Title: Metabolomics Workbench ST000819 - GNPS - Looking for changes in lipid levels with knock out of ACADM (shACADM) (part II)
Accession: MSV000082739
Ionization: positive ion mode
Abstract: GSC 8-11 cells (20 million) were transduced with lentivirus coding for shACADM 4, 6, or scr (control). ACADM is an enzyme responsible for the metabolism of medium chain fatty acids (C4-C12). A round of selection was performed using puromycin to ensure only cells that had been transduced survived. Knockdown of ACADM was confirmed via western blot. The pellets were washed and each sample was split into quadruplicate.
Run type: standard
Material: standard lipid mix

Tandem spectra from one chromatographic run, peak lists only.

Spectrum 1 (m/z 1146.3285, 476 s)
221.0838 / 20 | 223.0638 / 11 | 266.9986 / 20 | 281.0514 / 66 | 295.1025 / 11 | 297.0826 / 16 | 341.0186 / 62 | 355.0699 / 208 | 371.1013 / 232 | 415.0369 / 14 | 429.0887 / 201 | 445.1201 / 188 | 503.1075 / 84 | 519.1389 / 41 | 577.1246 / 22 | 651.1415 / 16 | 741.1955 / 11 | 873.2015 / 10 | 889.2304 / 13 | 1095.2506 / 23 | 1111.2881 / 241 | 1146.3215 / 1000

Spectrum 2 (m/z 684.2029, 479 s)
147.0652 / 22 | 207.0318 / 40 | 221.0841 / 84 | 266.9987 / 32 | 281.0510 / 53 | 295.1032 / 22 | 341.0177 / 258 | 355.0699 / 196 | 400.9837 / 35 | 429.0884 / 444 | 489.0553 / 18 | 684.2001 / 1000

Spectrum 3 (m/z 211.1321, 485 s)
77.0411 / 41 | 88.1131 / 1000 | 102.1282 / 32 | 105.0342 / 116 | 119.0882 / 32 | 127.0506 / 51 | 127.0666 / 44 | 149.0593 / 249 | 151.0464 / 31 | 151.0846 / 58 | 151.1145 / 48 | 169.0650 / 31 | 169.1002 / 177 | 169.9662 / 33 | 175.1460 / 46 | 183.1175 / 34 | 193.0821 / 35 | 193.1223 / 65 | 193.1354 / 37 | 193.1630 / 57 | 194.0712 / 52 | 194.1489 / 48

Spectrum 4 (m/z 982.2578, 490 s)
223.0623 / 10 | 266.9975 / 16 | 281.0498 / 40 | 297.0819 / 18 | 341.0158 / 45 | 355.0691 / 163 | 371.1001 / 202 | 415.0333 / 6 | 429.0867 / 90 | 445.1190 / 141 | 503.1048 / 17 | 519.1353 / 33 | 982.2545 / 1000

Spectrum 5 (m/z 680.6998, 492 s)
88.1133 / 48 | 439.2059 / 30 | 495.2667 / 143 | 551.3287 / 167 | 607.3912 / 254 | 663.4537 / 1000 | 680.7034 / 332

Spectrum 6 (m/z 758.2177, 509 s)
147.0650 / 28 | 207.0311 / 24 | 221.0837 / 60 | 266.9984 / 12 | 281.0503 / 259 | 295.1026 / 16 | 326.9650 / 20 | 341.0175 / 119 | 355.0692 / 96 | 369.1218 / 8 | 415.0356 / 90 | 429.0878 / 163 | 475.0020 / 9 | 503.1063 / 225 | 741.1918 / 11 | 758.2173 / 1000

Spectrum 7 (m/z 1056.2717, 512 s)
223.0637 / 6 | 266.9981 / 11 | 281.0510 / 31 | 297.0806 / 9 | 341.0176 / 34 | 355.0692 / 120 | 371.1000 / 171 | 429.0853 / 78 | 445.1191 / 111 | 503.1047 / 16 | 519.1385 / 25 | 593.1642 / 5 | 1056.2733 / 1000

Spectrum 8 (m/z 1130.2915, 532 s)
266.9981 / 9 | 281.0509 / 23 | 297.0821 / 7 | 341.0175 / 26 | 355.0684 / 92 | 371.1005 / 147 | 429.0884 / 61 | 445.1193 / 101 | 503.1068 / 18 | 519.1389 / 23 | 1130.2925 / 1000

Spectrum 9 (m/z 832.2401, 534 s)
147.0649 / 11 | 207.0312 / 12 | 221.0834 / 61 | 266.9976 / 16 | 281.0502 / 107 | 295.1023 / 14 | 341.0174 / 38 | 355.0688 / 307 | 400.9838 / 11 | 415.0355 / 39 | 429.0879 / 64 | 489.0547 / 10 | 503.1060 / 64 | 577.1238 / 30 | 815.2117 / 17 | 832.2356 / 1000

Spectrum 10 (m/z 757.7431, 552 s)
83.0850 / 9 | 100.1127 / 217 | 337.2396 / 80 | 338.2433 / 76 | 696.5757 / 30 | 697.5920 / 238 | 755.1840 / 9 | 757.7412 / 1000

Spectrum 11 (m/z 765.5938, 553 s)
580.5363 / 171 | 664.6490 / 59 | 680.6179 / 954 | 683.6252 / 80 | 703.6069 / 136 | 765.5939 / 1000

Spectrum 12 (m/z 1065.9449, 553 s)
149.0228 / 85 | 167.0330 / 32 | 279.1592 / 55 | 360.3499 / 35 | 391.2830 / 1000 | 408.3115 / 37 | 640.6248 / 678 | 658.6379 / 43 | 675.6635 / 281 | 1065.9391 / 312
